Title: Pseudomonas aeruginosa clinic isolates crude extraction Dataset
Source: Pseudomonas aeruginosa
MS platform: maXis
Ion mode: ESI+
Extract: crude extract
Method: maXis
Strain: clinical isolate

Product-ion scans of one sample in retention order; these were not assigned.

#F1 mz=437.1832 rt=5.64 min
mass,Intensity
108.0895,0.040
231.1263,0.040
244.1183,0.045
244.1576,0.063
260.9164,0.044
303.1100,0.128
311.8687,0.045
321.2537,0.046
322.8779,0.041
333.8345,0.045
337.1571,0.042
359.8755,0.047
378.8649,0.081
437.1836,1.000

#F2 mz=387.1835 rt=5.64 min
mass,Intensity
124.9901,0.141
175.0108,1.000
227.0377,0.239
231.0696,0.340
275.0587,0.216
292.8951,0.286
299.9092,0.129
300.8918,0.172
301.0815,0.131
306.2425,0.127
321.1979,0.147
331.1213,0.305
334.1218,0.127
336.8942,0.133

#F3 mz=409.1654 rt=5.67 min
mass,Intensity
217.0747,0.269
235.0879,0.274
316.8428,0.252
318.8434,0.224
321.2036,0.826
323.2185,0.305
332.8527,0.246
334.8552,0.221
339.2115,0.837
340.2147,0.266
352.8598,0.269
357.2241,0.375
370.8814,0.359
409.1653,1.000

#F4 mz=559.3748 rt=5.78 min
mass,Intensity
270.1784,0.129
271.1825,0.035
272.1935,1.000
273.1976,0.244
285.1975,0.032
288.1882,0.861
289.1930,0.174
292.1595,0.031

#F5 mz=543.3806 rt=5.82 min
mass,Intensity
150.9679,0.082
270.1761,0.264
272.1945,1.000
272.2859,0.093
273.1984,0.196
288.1886,0.136
376.4649,0.056
377.4652,0.081
386.4692,0.108
395.4743,0.099
404.4764,0.059
424.4649,0.071
442.4724,0.064
451.4782,0.063

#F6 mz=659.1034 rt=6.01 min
mass,Intensity
197.0368,0.116
210.0463,0.045
281.1320,1.000
282.1331,0.268
283.1356,0.033
299.1433,0.036
334.9789,0.032
399.9553,0.036
445.0957,0.048
513.0842,0.039
514.0884,0.054
657.1177,0.049
659.1035,0.131

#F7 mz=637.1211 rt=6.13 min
mass,Intensity
175.0596,0.102
260.1573,0.496
261.1644,0.214
276.9238,0.129
289.0005,0.146
333.9783,0.190
334.9850,0.112
459.0911,0.204
460.0946,0.117
534.0615,0.151
536.0762,1.000
537.0789,0.305
538.0724,0.143
637.1162,0.111

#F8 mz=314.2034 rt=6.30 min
mass,Intensity
146.0559,0.131
159.0637,0.265
175.0568,0.403
176.0658,0.181
184.0713,0.169
185.0790,0.148
186.0514,0.136
188.0650,0.125
198.0857,0.372
258.8939,0.123
276.8996,0.165
277.9056,0.126
294.9121,0.205
314.2017,1.000

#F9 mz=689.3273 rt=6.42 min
mass,Intensity
203.0183,0.154
245.0289,0.240
263.0390,0.147
277.0383,0.136
299.1094,0.144
373.1460,0.262
382.6573,0.208
391.1524,0.414
409.1596,0.282
519.2017,0.464
537.2077,0.592
538.2098,0.177
543.2835,0.173
689.3290,1.000

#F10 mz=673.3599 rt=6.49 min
mass,Intensity
253.2149,0.063
293.1311,0.091
315.0957,0.146
381.2555,0.291
382.2471,0.149
410.9547,0.065
428.8219,0.063
490.8063,0.064
503.2308,0.120
512.7620,0.070
527.3019,0.084
555.7207,0.069
594.7185,0.064
673.3603,1.000

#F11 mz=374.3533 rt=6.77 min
mass,Intensity
97.9184,0.058
109.0948,0.056
122.0770,0.161
185.0024,0.067
189.0371,0.051
221.1782,0.052
246.1747,0.056
312.3172,0.115
322.1570,0.056
326.3335,1.000
327.3369,0.184
354.8726,0.067
356.3465,0.125
374.3519,0.198

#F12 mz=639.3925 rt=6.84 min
mass,Intensity
109.0948,0.065
184.0640,0.055
325.2267,0.063
338.0781,0.074
363.2568,0.055
387.6617,0.058
410.1325,0.063
410.8458,0.057
467.6993,0.057
479.2463,0.057
480.0173,0.058
497.3686,0.078
622.1427,0.056
639.3904,1.000

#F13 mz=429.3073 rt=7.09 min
mass,Intensity
136.9234,0.102
154.1173,0.086
160.0728,0.086
173.1252,0.092
177.0678,0.080
216.1078,0.102
220.9327,0.095
227.9201,0.099
250.8939,0.094
267.1508,0.086
273.8844,0.112
311.2852,0.083
346.1830,0.091
429.3065,1.000

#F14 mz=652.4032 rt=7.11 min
mass,Intensity
106.8503,0.091
153.1200,0.089
181.7970,0.081
184.0676,0.163
199.1247,0.205
211.1482,0.095
217.1367,0.144
239.2321,0.097
255.1505,0.216
282.2708,0.087
313.2648,0.119
511.3846,1.000
512.3920,0.465
513.3893,0.159

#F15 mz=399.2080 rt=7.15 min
mass,Intensity
136.1123,0.160
159.0040,1.000
160.9523,0.151
174.9936,0.140
195.1450,0.151
213.1124,0.145
269.9115,0.145
284.8845,0.140
292.8962,0.145
311.2813,0.247
312.1710,0.156
313.1747,0.443
333.0935,0.163
399.2054,0.196

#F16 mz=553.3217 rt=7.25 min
mass,Intensity
128.1047,0.092
190.9692,0.097
211.1259,0.277
220.1703,0.090
293.1596,0.103
357.1797,0.190
358.1857,0.150
359.1816,0.088
407.2672,0.375
407.3176,0.090
408.2650,0.134
477.9496,0.090
481.1772,0.095
553.3208,1.000

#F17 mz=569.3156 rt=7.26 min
mass,Intensity
211.0508,0.129
211.1235,0.200
229.0628,0.120
290.8844,0.082
328.2598,0.079
366.2654,0.079
381.2538,0.271
399.1877,0.577
399.2451,0.094
400.1935,0.090
401.1767,0.092
401.2093,0.100
482.7580,0.080
569.3154,1.000

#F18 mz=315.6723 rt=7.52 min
mass,Intensity
111.0774,0.634
112.8537,0.785
130.0663,0.656
131.0025,0.721
146.0573,0.667
175.0550,1.000
176.0672,0.817
192.0206,0.946
245.0650,0.721
245.0992,0.882
249.0982,0.667
255.1140,0.774
276.3214,0.656
291.1152,0.678

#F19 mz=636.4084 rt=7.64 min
mass,Intensity
203.0650,0.182
208.0210,0.190
282.2715,0.254
325.2035,0.184
335.2643,0.176
350.2547,0.179
380.1650,0.225
401.7768,0.176
418.6881,0.193
447.7088,0.176
495.3929,1.000
496.3934,0.614
497.4010,0.205
498.4060,0.173

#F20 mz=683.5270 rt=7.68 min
mass,Intensity
231.1372,0.034
350.2488,0.202
350.7500,0.137
351.2518,0.038
353.2583,1.000
354.2606,0.249

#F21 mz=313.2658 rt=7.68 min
mass,Intensity
45.0617,0.209
118.8694,0.225
132.0382,0.186
158.0559,0.203
160.0716,0.193
175.0572,1.000
176.0668,0.258
188.0657,0.278
192.0179,0.199
200.0997,0.190
248.9067,0.216
268.2508,0.190
294.9081,0.206
295.1956,0.225

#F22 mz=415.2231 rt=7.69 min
mass,Intensity
145.9658,0.075
196.0018,0.072
202.9148,0.077
262.9896,0.073
295.1884,1.000
296.1903,0.101
297.1976,0.078
308.7119,0.073
313.1973,0.783
314.2017,0.140
326.8861,0.075
331.2068,0.553
332.2135,0.151
349.2178,0.093

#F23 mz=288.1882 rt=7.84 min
mass,Intensity
146.0557,0.035
147.0623,0.038
174.0508,0.033
175.0582,0.364
176.0619,0.064
186.0503,0.153
187.0502,0.047
188.0656,0.228
189.0729,0.062
200.0723,0.034
200.1044,0.041
202.0793,0.055
286.1731,0.106
288.1887,1.000

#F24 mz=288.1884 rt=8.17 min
mass,Intensity
130.0601,0.050
146.0553,0.059
147.0604,0.083
175.0578,0.505
176.0654,0.076
186.0491,0.196
187.0543,0.059
188.0660,0.138
189.0727,0.083
201.0680,0.046
203.0848,0.051
226.7594,0.037
286.1736,0.148
288.1875,1.000

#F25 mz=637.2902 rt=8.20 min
mass,Intensity
216.8306,0.134
230.7878,0.169
310.9105,0.122
352.7345,0.124
362.9157,0.134
388.8610,0.132
393.0745,0.219
487.6827,0.128
491.7454,0.136
525.1610,0.200
581.2276,1.000
582.2341,0.320
597.4000,0.194
637.2871,0.262

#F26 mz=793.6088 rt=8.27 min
mass,Intensity
113.0588,0.104
150.0797,0.164
192.1278,0.104
206.1434,0.132
221.1702,0.690
222.1750,0.171
223.1763,0.141
236.1540,0.113
250.1732,1.000
251.1754,0.146
266.1657,0.423
362.2924,0.232
364.9723,0.122
408.2970,0.418

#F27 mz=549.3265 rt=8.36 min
mass,Intensity
267.7754,0.096
293.9013,0.095
295.1869,0.121
306.1834,0.106
313.1953,0.159
314.1984,0.125
325.0797,0.092
331.2081,0.121
377.1862,0.229
378.2190,0.093
437.2077,0.195
489.3083,0.274
490.3129,0.170
549.3310,1.000

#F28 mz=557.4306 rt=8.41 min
mass,Intensity
245.1533,0.091
378.2800,1.000
378.7812,0.544
379.2828,0.133
380.2777,0.040

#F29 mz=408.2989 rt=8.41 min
mass,Intensity
152.0599,0.151
194.1249,0.163
231.1445,0.156
232.1556,0.161
250.1692,0.257
252.0326,0.161
273.8406,0.166
321.2005,0.597
322.1996,0.352
339.2101,1.000
340.2211,0.156
341.2232,0.166
357.2226,0.364
359.2387,0.280

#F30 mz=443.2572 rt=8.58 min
mass,Intensity
116.9816,0.087
130.9995,0.142
245.7661,0.092
256.1320,0.087
323.2191,0.889
324.2199,0.245
326.8609,0.088
341.2279,1.000
342.2268,0.226
344.2243,0.083
359.2362,0.419
361.2352,0.087
378.2611,0.153
441.3423,0.138
